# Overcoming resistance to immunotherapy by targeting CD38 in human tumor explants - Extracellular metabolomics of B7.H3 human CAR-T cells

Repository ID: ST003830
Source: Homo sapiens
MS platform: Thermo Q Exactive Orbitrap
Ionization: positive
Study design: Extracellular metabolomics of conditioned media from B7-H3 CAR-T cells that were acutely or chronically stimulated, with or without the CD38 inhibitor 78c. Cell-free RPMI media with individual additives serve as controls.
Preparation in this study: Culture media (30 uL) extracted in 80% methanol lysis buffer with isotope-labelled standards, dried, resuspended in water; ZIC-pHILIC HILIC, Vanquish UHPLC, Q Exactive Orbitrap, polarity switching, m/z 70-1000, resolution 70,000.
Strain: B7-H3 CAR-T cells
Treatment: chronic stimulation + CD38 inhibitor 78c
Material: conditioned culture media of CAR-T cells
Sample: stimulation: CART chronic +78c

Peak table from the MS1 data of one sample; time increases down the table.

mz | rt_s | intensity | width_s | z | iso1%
123.081 | 113 | 2.1e5 | 9 | - | -
309.227 | 114 | 9.0e5 | 9 | - | -
269.138 | 114 | 3.3e5 | 7 | - | -
379.248 | 114 | 3.3e5 | 9 | - | -
167.107 | 114 | 3.2e5 | 6 | - | -
225.149 | 114 | 3.1e5 | 9 | - | -
221.138 | 114 | 3.1e5 | 5 | - | -
326.254 | 114 | 3.0e5 | 8 | - | -
377.231 | 114 | 2.8e5 | 8 | - | -
263.149 | 114 | 2.8e5 | 5 | - | -
279.180 | 114 | 2.0e5 | 8 | - | -
113.060 | 115 | 1.7e6 | 8 | - | -
192.138 | 115 | 1.2e6 | 8 | - | -
353.230 | 115 | 7.9e5 | 8 | - | -
295.227 | 115 | 7.8e5 | 10 | - | -
163.133 | 115 | 7.1e5 | 13 | - | -
524.372 | 115 | 5.5e5 | 16 | - | -
219.123 | 115 | 5.2e5 | 7 | - | -
496.340 | 115 | 5.0e5 | 21 | - | -
255.159 | 115 | 3.7e5 | 5 | - | -
296.131 | 115 | 3.5e5 | 9 | - | -
487.281 | 115 | 3.3e5 | 15 | - | -
217.107 | 115 | 3.2e5 | 6 | - | -
534.349 | 115 | 2.9e5 | 8 | - | -
209.154 | 115 | 2.7e5 | 9 | - | -
107.086 | 115 | 2.2e5 | 15 | - | -
204.124 | 115 | 2.2e5 | 6 | - | -
369.079 | 116 | 2.1e6 | 9 | - | -
608.386 | 116 | 1.2e6 | 15 | - | -
349.121 | 116 | 7.4e5 | 6 | - | -
652.412 | 116 | 6.7e5 | 15 | - | -
211.097 | 116 | 4.7e5 | 5 | - | -
696.437 | 116 | 4.6e5 | 9 | - | -
564.359 | 118 | 1.7e6 | 11 | 1 | 25
517.331 | 118 | 1.2e6 | 11 | - | -
103.087 | 118 | 9.4e5 | 6 | - | -
313.237 | 118 | 5.4e5 | 10 | - | -
335.221 | 118 | 5.2e5 | 10 | - | -
521.337 | 118 | 4.8e5 | 13 | - | -
482.294 | 118 | 3.8e5 | 10 | - | -
161.040 | 119 | 1.8e6 | 8 | - | -
91.052 | 119 | 1.6e6 | 9 | - | -
669.204 | 119 | 1.5e6 | 9 | - | -
393.159 | 119 | 1.1e6 | 10 | - | -
335.173 | 119 | 9.8e5 | 10 | - | -
76.797 | 119 | 7.5e5 | 10 | - | -
160.020 | 119 | 7.5e5 | 9 | - | -
115.037 | 119 | 6.0e5 | 6 | - | -
210.149 | 119 | 5.1e5 | 10 | - | -
324.165 | 119 | 5.1e5 | 9 | - | -
117.055 | 119 | 4.3e5 | 10 | - | -
686.231 | 120 | 2.1e6 | 9 | 1 | 36
494.142 | 120 | 1.8e6 | 8 | - | -
120.081 | 120 | 1.2e6 | 8 | - | -
100.021 | 120 | 9.6e5 | 8 | - | -
220.133 | 120 | 9.6e5 | 13 | - | -
313.098 | 120 | 8.6e5 | 11 | - | -
182.025 | 120 | 6.2e5 | 8 | - | -
464.283 | 120 | 6.1e5 | 15 | - | -
75.026 | 120 | 3.5e5 | 7 | - | -
76.798 | 121 | 2.0e6 | 7 | - | -
198.053 | 121 | 1.9e6 | 9 | - | -
505.212 | 121 | 1.3e6 | 11 | 1 | 27
510.170 | 121 | 1.2e6 | 8 | - | -
87.026 | 121 | 8.5e5 | 10 | - | -
207.018 | 121 | 4.0e5 | 8 | - | -
395.044 | 121 | 3.4e5 | 13 | - | -
157.170 | 121 | 2.8e5 | 13 | - | -
520.333 | 122 | 2.0e6 | 11 | - | -
379.069 | 122 | 1.9e6 | 13 | 1 | 21
217.064 | 122 | 1.2e6 | 9 | - | -
83.775 | 122 | 1.1e6 | 9 | - | -
399.117 | 122 | 8.5e5 | 10 | - | -
707.160 | 122 | 7.8e5 | 8 | - | -
76.909 | 122 | 7.5e5 | 8 | - | -
670.208 | 122 | 4.9e5 | 8 | - | -
291.116 | 122 | 3.9e5 | 10 | - | -
130.065 | 122 | 3.8e5 | 10 | - | -
70.065 | 122 | 3.7e5 | 5 | - | -
91.736 | 122 | 3.3e5 | 7 | - | -
76.908 | 122 | 2.9e5 | 9 | - | -
329.093 | 123 | 2.0e6 | 11 | - | -
177.068 | 123 | 1.7e6 | 9 | - | -
375.098 | 123 | 1.3e6 | 9 | - | -
302.114 | 123 | 1.0e6 | 10 | - | -
366.148 | 123 | 7.0e5 | 16 | - | -
713.168 | 123 | 6.5e5 | 9 | - | -
422.175 | 123 | 4.8e5 | 15 | - | -
174.058 | 124 | 1.4e6 | 10 | - | -
128.053 | 124 | 1.3e6 | 8 | - | -
263.121 | 124 | 1.1e6 | 10 | - | -
450.322 | 124 | 1.0e6 | 10 | 1 | 26
432.311 | 124 | 9.1e5 | 11 | 1 | 31
136.076 | 124 | 8.4e5 | 35 | - | -
307.165 | 124 | 7.2e5 | 5 | - | -
231.149 | 124 | 5.8e5 | 14 | - | -
263.113 | 124 | 4.2e5 | 10 | - | -
77.281 | 124 | 2.4e5 | 5 | - | -
244.191 | 126 | 1.5e6 | 6 | - | -
353.047 | 126 | 1.5e6 | 7 | - | -
347.083 | 126 | 1.3e6 | 11 | - | -
665.208 | 126 | 7.7e5 | 8 | - | -
367.176 | 126 | 6.6e5 | 7 | - | -
349.258 | 126 | 3.8e5 | 5 | - | -
252.098 | 126 | 3.8e5 | 6 | - | -
254.160 | 126 | 3.3e5 | 7 | - | -
524.371 | 126 | 2.7e5 | 5 | - | -
199.097 | 127 | 2.1e6 | 7 | - | -
226.180 | 127 | 1.8e6 | 7 | - | -
343.295 | 127 | 1.7e6 | 10 | 1 | 17
371.228 | 127 | 6.1e5 | 8 | - | -
151.123 | 127 | 5.3e5 | 6 | - | -
155.107 | 127 | 5.3e5 | 153 | - | -
295.227 | 127 | 3.6e5 | 5 | - | -
186.149 | 127 | 2.5e5 | 5 | - | -
240.232 | 127 | 2.3e5 | 5 | - | -
193.144 | 128 | 2.2e6 | 7 | - | -
327.202 | 128 | 1.6e6 | 7 | 1 | 18
280.166 | 128 | 7.0e5 | 9 | - | -
109.101 | 128 | 5.3e5 | 153 | - | -
250.155 | 128 | 4.8e5 | 6 | - | -
533.326 | 128 | 4.7e5 | 7 | - | -
193.061 | 128 | 4.5e5 | 6 | - | -
326.135 | 128 | 3.7e5 | 9 | - | -
232.060 | 128 | 3.1e5 | 10 | - | -
349.183 | 128 | 2.7e5 | 6 | - | -
449.136 | 128 | 2.2e5 | 5 | - | -
135.102 | 129 | 1.5e6 | 6 | - | -
156.139 | 129 | 1.4e6 | 9 | - | -
170.118 | 129 | 1.1e6 | 28 | - | -
253.143 | 129 | 9.8e5 | 7 | - | -
321.090 | 129 | 8.5e5 | 6 | - | -
211.144 | 129 | 6.0e5 | 7 | - | -
151.050 | 129 | 5.6e5 | 6 | - | -
275.139 | 129 | 5.5e5 | 13 | - | -
230.092 | 129 | 5.0e5 | 6 | - | -
210.170 | 129 | 4.5e5 | 5 | - | -
263.139 | 129 | 2.1e5 | 5 | - | -
251.175 | 130 | 1.7e6 | 8 | - | -
190.098 | 130 | 1.4e6 | 9 | - | -
212.100 | 130 | 1.3e6 | 7 | - | -
233.124 | 130 | 6.7e5 | 7 | - | -
212.165 | 130 | 6.7e5 | 7 | - | -
231.124 | 130 | 6.6e5 | 10 | - | -
225.123 | 130 | 6.4e5 | 9 | - | -
151.098 | 130 | 5.7e5 | 13 | - | -
534.312 | 130 | 5.1e5 | 5 | - | -
508.176 | 130 | 4.7e5 | 6 | - | -
232.108 | 130 | 4.5e5 | 9 | - | -
235.118 | 130 | 4.2e5 | 8 | - | -
316.248 | 130 | 3.5e5 | 7 | - | -
165.102 | 130 | 3.5e5 | 14 | - | -
86.096 | 130 | 3.4e5 | 63 | - | -
267.077 | 130 | 3.4e5 | 5 | - | -
217.108 | 130 | 3.2e5 | 9 | - | -
126.091 | 130 | 3.2e5 | 23 | - | -
154.123 | 130 | 3.1e5 | 16 | - | -
339.155 | 130 | 3.0e5 | 6 | - | -
330.145 | 130 | 3.0e5 | 9 | - | -
226.071 | 130 | 3.0e5 | 8 | - | -
252.145 | 130 | 2.9e5 | 14 | - | -
209.092 | 130 | 2.8e5 | 71 | - | -
271.117 | 130 | 2.7e5 | 8 | - | -
278.113 | 130 | 2.6e5 | 10 | - | -
161.092 | 130 | 2.2e5 | 5 | - | -
374.171 | 131 | 2.0e6 | 7 | - | -
325.122 | 131 | 2.0e6 | 9 | 1 | 16
250.107 | 131 | 1.9e6 | 5 | - | -
249.124 | 131 | 1.6e6 | 6 | - | -
183.077 | 131 | 1.6e6 | 12 | - | -
466.201 | 131 | 1.2e6 | 7 | - | -
545.207 | 131 | 1.1e6 | 5 | - | -
231.113 | 131 | 1.1e6 | 8 | - | -
446.260 | 131 | 9.7e5 | 5 | - | -
288.217 | 131 | 7.3e5 | 5 | - | -
490.286 | 131 | 7.1e5 | 5 | - | -
305.157 | 131 | 6.6e5 | 7 | - | -
153.102 | 131 | 6.2e5 | 17 | - | -
566.136 | 131 | 6.1e5 | 6 | - | -
253.071 | 131 | 5.7e5 | 7 | - | -
229.155 | 131 | 5.5e5 | 6 | - | -
279.098 | 131 | 5.2e5 | 26 | - | -
162.076 | 131 | 5.2e5 | 21 | - | -
162.092 | 131 | 4.6e5 | 10 | - | -
466.316 | 131 | 4.3e5 | 6 | - | -
302.233 | 131 | 4.1e5 | 7 | - | -
167.107 | 131 | 3.5e5 | 10 | - | -
238.119 | 131 | 3.4e5 | 9 | - | -
400.244 | 131 | 3.4e5 | 16 | - | -
171.065 | 131 | 3.4e5 | 9 | - | -
179.128 | 131 | 3.3e5 | 6 | - | -
321.131 | 131 | 3.3e5 | 7 | - | -
253.155 | 131 | 3.2e5 | 9 | - | -
236.140 | 131 | 3.0e5 | 5 | - | -
266.150 | 131 | 3.0e5 | 10 | - | -
373.082 | 131 | 2.9e5 | 9 | - | -
237.160 | 131 | 2.7e5 | 12 | - | -
255.106 | 131 | 2.4e5 | 7 | - | -
209.129 | 131 | 2.4e5 | 12 | - | -
202.086 | 132 | 1.7e6 | 7 | - | -
304.129 | 132 | 1.4e6 | 9 | 1 | 22
227.103 | 132 | 1.3e6 | 12 | - | -
402.233 | 132 | 1.2e6 | 5 | - | -
274.107 | 132 | 1.1e6 | 5 | - | -
247.119 | 132 | 1.1e6 | 12 | - | -
325.103 | 132 | 1.0e6 | 9 | - | -
261.131 | 132 | 1.0e6 | 6 | - | -
193.098 | 132 | 7.7e5 | 21 | - | -
174.149 | 132 | 7.6e5 | 10 | - | -
287.233 | 132 | 7.4e5 | 6 | - | -
265.130 | 132 | 6.3e5 | 9 | - | -
475.219 | 132 | 5.4e5 | 5 | - | -
347.103 | 132 | 4.8e5 | 16 | - | -
299.149 | 132 | 4.8e5 | 7 | - | -
284.133 | 132 | 4.7e5 | 6 | - | -
262.151 | 132 | 4.7e5 | 7 | - | -
193.134 | 132 | 4.7e5 | 9 | - | -
135.081 | 132 | 4.6e5 | 10 | - | -
200.145 | 132 | 4.6e5 | 9 | - | -
222.113 | 132 | 4.6e5 | 12 | - | -
291.134 | 132 | 4.5e5 | 6 | - | -
341.171 | 132 | 4.2e5 | 10 | - | -
103.087 | 132 | 3.7e5 | 10 | - | -
184.170 | 132 | 3.6e5 | 5 | - | -
276.098 | 132 | 2.8e5 | 16 | - | -
179.093 | 134 | 2.1e6 | 5 | - | -
154.098 | 134 | 2.1e6 | 5 | - | -
151.098 | 134 | 2.0e6 | 7 | - | -
123.067 | 134 | 2.0e6 | 5 | - | -
110.071 | 134 | 2.0e6 | 5 | - | -
156.077 | 134 | 2.0e6 | 51 | - | -
170.093 | 134 | 1.8e6 | 5 | - | -
155.093 | 134 | 1.8e6 | 5 | - | -
136.087 | 134 | 1.7e6 | 5 | - | -
97.076 | 134 | 1.7e6 | 5 | - | -
126.066 | 134 | 1.6e6 | 5 | - | -
169.109 | 134 | 1.6e6 | 6 | - | -
167.093 | 134 | 1.5e6 | 5 | - | -
138.066 | 134 | 1.4e6 | 5 | - | -
193.109 | 134 | 1.4e6 | 5 | - | -
152.082 | 134 | 1.4e6 | 5 | - | -
194.104 | 134 | 1.4e6 | 5 | - | -
163.098 | 134 | 1.4e6 | 5 | - | -
175.098 | 134 | 1.3e6 | 7 | - | -
128.082 | 134 | 1.2e6 | 5 | - | -
181.109 | 134 | 1.2e6 | 6 | - | -
165.077 | 134 | 1.2e6 | 5 | - | -
149.082 | 134 | 1.2e6 | 7 | - | -
117.066 | 134 | 1.1e6 | 6 | - | -
202.109 | 134 | 1.1e6 | 5 | - | -
145.097 | 134 | 1.1e6 | 8 | - | -
141.077 | 134 | 1.1e6 | 6 | - | -
220.119 | 134 | 1.1e6 | 7 | - | -
126.103 | 134 | 1.0e6 | 7 | - | -
208.119 | 134 | 1.0e6 | 6 | - | -
144.113 | 134 | 1.0e6 | 6 | - | -
164.093 | 134 | 9.9e5 | 7 | - | -
127.087 | 134 | 9.9e5 | 5 | - | -
187.144 | 134 | 9.9e5 | 14 | - | -
113.071 | 134 | 9.8e5 | 5 | - | -
191.093 | 134 | 9.7e5 | 5 | - | -
139.098 | 134 | 9.7e5 | 5 | - | -
207.124 | 134 | 9.7e5 | 14 | - | -
206.104 | 134 | 9.6e5 | 8 | - | -
102.066 | 134 | 9.6e5 | 9 | - | -
168.113 | 134 | 9.4e5 | 5 | - | -
208.108 | 134 | 9.1e5 | 23 | - | -
176.093 | 134 | 8.9e5 | 6 | - | -
197.104 | 134 | 8.9e5 | 5 | - | -
209.104 | 134 | 8.7e5 | 6 | - | -
205.109 | 134 | 8.6e5 | 6 | - | -
184.108 | 134 | 8.6e5 | 6 | - | -
115.087 | 134 | 8.5e5 | 6 | - | -
195.088 | 134 | 8.4e5 | 6 | - | -
178.098 | 134 | 8.2e5 | 12 | - | -
178.109 | 134 | 8.1e5 | 8 | - | -
142.061 | 134 | 8.1e5 | 3 | - | -
151.087 | 134 | 8.1e5 | 10 | - | -
165.113 | 134 | 8.0e5 | 9 | - | -
124.063 | 134 | 7.8e5 | 17 | - | -
225.087 | 134 | 7.8e5 | 15 | - | -
177.112 | 134 | 7.7e5 | 16 | - | -
260.139 | 134 | 7.7e5 | 12 | - | -
153.077 | 134 | 7.5e5 | 6 | - | -
232.119 | 134 | 7.5e5 | 8 | - | -
116.082 | 134 | 7.3e5 | 6 | - | -
130.098 | 134 | 7.3e5 | 6 | - | -
152.047 | 134 | 7.2e5 | 92 | - | -
131.082 | 134 | 7.2e5 | 3 | - | -
218.104 | 134 | 7.1e5 | 7 | - | -
188.093 | 134 | 7.1e5 | 5 | - | -
168.077 | 134 | 7.0e5 | 6 | - | -
85.076 | 134 | 6.9e5 | 8 | - | -
138.103 | 134 | 6.8e5 | 6 | - | -
358.207 | 134 | 6.7e5 | 8 | - | -
165.066 | 134 | 6.7e5 | 12 | - | -
150.103 | 134 | 6.5e5 | 8 | - | -
183.088 | 134 | 6.0e5 | 9 | - | -
261.121 | 134 | 6.0e5 | 52 | - | -
180.066 | 134 | 6.0e5 | 17 | - | -
217.120 | 134 | 5.5e5 | 5 | - | -
128.107 | 134 | 5.5e5 | 91 | - | -
124.051 | 134 | 5.5e5 | 6 | - | -
161.082 | 134 | 5.5e5 | 8 | - | -
152.093 | 134 | 5.1e5 | 9 | - | -
142.098 | 134 | 5.0e5 | 9 | - | -
210.087 | 134 | 4.9e5 | 13 | - | -
219.124 | 134 | 4.9e5 | 8 | - | -
111.092 | 134 | 4.7e5 | 7 | - | -
189.113 | 134 | 4.6e5 | 9 | - | -
227.139 | 134 | 4.6e5 | 38 | - | -
89.071 | 134 | 4.6e5 | 10 | - | -
244.119 | 134 | 4.5e5 | 3 | - | -
194.092 | 134 | 4.4e5 | 8 | - | -
204.124 | 134 | 4.3e5 | 23 | - | -
150.066 | 134 | 4.3e5 | 6 | - | -
476.093 | 134 | 4.2e5 | 6 | - | -
274.201 | 134 | 4.2e5 | 8 | - | -
271.165 | 134 | 4.1e5 | 10 | - | -
180.113 | 134 | 4.0e5 | 12 | - | -
173.082 | 134 | 4.0e5 | 8 | - | -
157.097 | 134 | 4.0e5 | 6 | - | -
234.098 | 134 | 3.8e5 | 8 | - | -
134.071 | 134 | 3.7e5 | 14 | - | -
187.097 | 134 | 3.4e5 | 9 | - | -
228.123 | 134 | 3.2e5 | 21 | - | -
152.107 | 134 | 3.1e5 | 22 | - | -
257.150 | 134 | 2.9e5 | 26 | - | -
244.082 | 134 | 2.6e5 | 19 | - | -
320.124 | 134 | 2.5e5 | 7 | - | -
213.099 | 135 | 1.3e6 | 29 | - | -
194.085 | 135 | 6.7e5 | 9 | - | -
184.097 | 135 | 5.3e5 | 20 | - | -
156.102 | 135 | 3.2e5 | 49 | - | -
269.113 | 135 | 3.0e5 | 21 | - | -
166.086 | 135 | 2.5e5 | 23 | - | -
206.045 | 136 | 4.1e5 | 17 | - | -
117.102 | 136 | 2.7e5 | 78 | - | -
294.108 | 136 | 2.1e5 | 19 | - | -
212.149 | 137 | 1.4e6 | 15 | - | -
175.119 | 137 | 6.1e5 | 50 | - | -
274.092 | 137 | 4.9e5 | 15 | - | -
166.050 | 137 | 4.6e5 | 16 | - | -
215.085 | 137 | 3.5e5 | 12 | - | -
130.123 | 137 | 3.5e5 | 15 | - | -
305.113 | 137 | 2.4e5 | 19 | - | -
258.080 | 137 | 2.4e5 | 19 | - | -
269.139 | 137 | 2.3e5 | 42 | - | -
174.113 | 138 | 4.7e5 | 37 | - | -
211.046 | 138 | 2.7e5 | 19 | - | -
214.091 | 139 | 9.4e5 | 23 | - | -
200.056 | 139 | 3.0e5 | 10 | - | -
159.092 | 142 | 8.2e5 | 13 | - | -
169.061 | 142 | 7.0e5 | 14 | - | -
179.082 | 142 | 3.2e5 | 19 | - | -
146.060 | 142 | 2.7e5 | 17 | - | -
210.124 | 142 | 2.0e5 | 35 | - | -
213.087 | 143 | 2.3e6 | 15 | - | -
206.093 | 143 | 1.0e6 | 17 | - | -
283.030 | 143 | 4.9e5 | 24 | - | -
270.109 | 143 | 4.0e5 | 21 | - | -
195.114 | 143 | 3.5e5 | 23 | - | -
537.152 | 143 | 3.0e5 | 47 | - | -
384.129 | 143 | 2.6e5 | 26 | - | -
233.079 | 143 | 2.4e5 | 16 | - | -
267.145 | 144 | 1.1e6 | 22 | - | -
181.097 | 144 | 7.5e5 | 14 | - | -
144.048 | 144 | 5.3e5 | 12 | - | -
186.113 | 144 | 4.5e5 | 36 | - | -
173.129 | 144 | 4.4e5 | 21 | - | -
268.129 | 144 | 2.9e5 | 54 | - | -
196.097 | 144 | 2.7e5 | 26 | - | -
233.103 | 144 | 2.3e5 | 20 | - | -
195.077 | 145 | 1.2e6 | 24 | - | -
127.050 | 145 | 1.2e6 | 21 | - | -
199.072 | 145 | 4.2e5 | 15 | - | -
236.103 | 145 | 3.3e5 | 33 | - | -
138.079 | 145 | 3.3e5 | 13 | - | -
203.103 | 145 | 2.9e5 | 23 | - | -
131.163 | 145 | 2.4e5 | 148 | - | -
167.074 | 145 | 2.3e5 | 14 | - | -
250.119 | 146 | 1.2e6 | 31 | - | -
241.082 | 146 | 4.4e5 | 27 | - | -
208.097 | 146 | 3.6e5 | 36 | - | -
170.131 | 146 | 3.1e5 | 13 | - | -
181.061 | 146 | 2.2e5 | 19 | - | -
121.076 | 148 | 5.9e5 | 17 | - | -
109.040 | 148 | 4.3e5 | 12 | - | -
142.050 | 148 | 2.2e5 | 12 | - | -
168.079 | 148 | 2.1e5 | 9 | - | -
201.076 | 148 | 2.0e5 | 9 | - | -
127.039 | 149 | 1.3e6 | 10 | - | -
151.123 | 149 | 9.7e5 | 16 | - | -
141.102 | 149 | 5.1e5 | 19 | - | -
177.066 | 149 | 2.4e5 | 26 | - | -
169.141 | 149 | 2.4e5 | 13 | - | -
109.076 | 150 | 1.5e6 | 13 | 1 | 10
125.107 | 150 | 6.5e5 | 26 | - | -
124.076 | 150 | 6.3e5 | 13 | - | -
136.063 | 150 | 3.4e5 | 12 | - | -
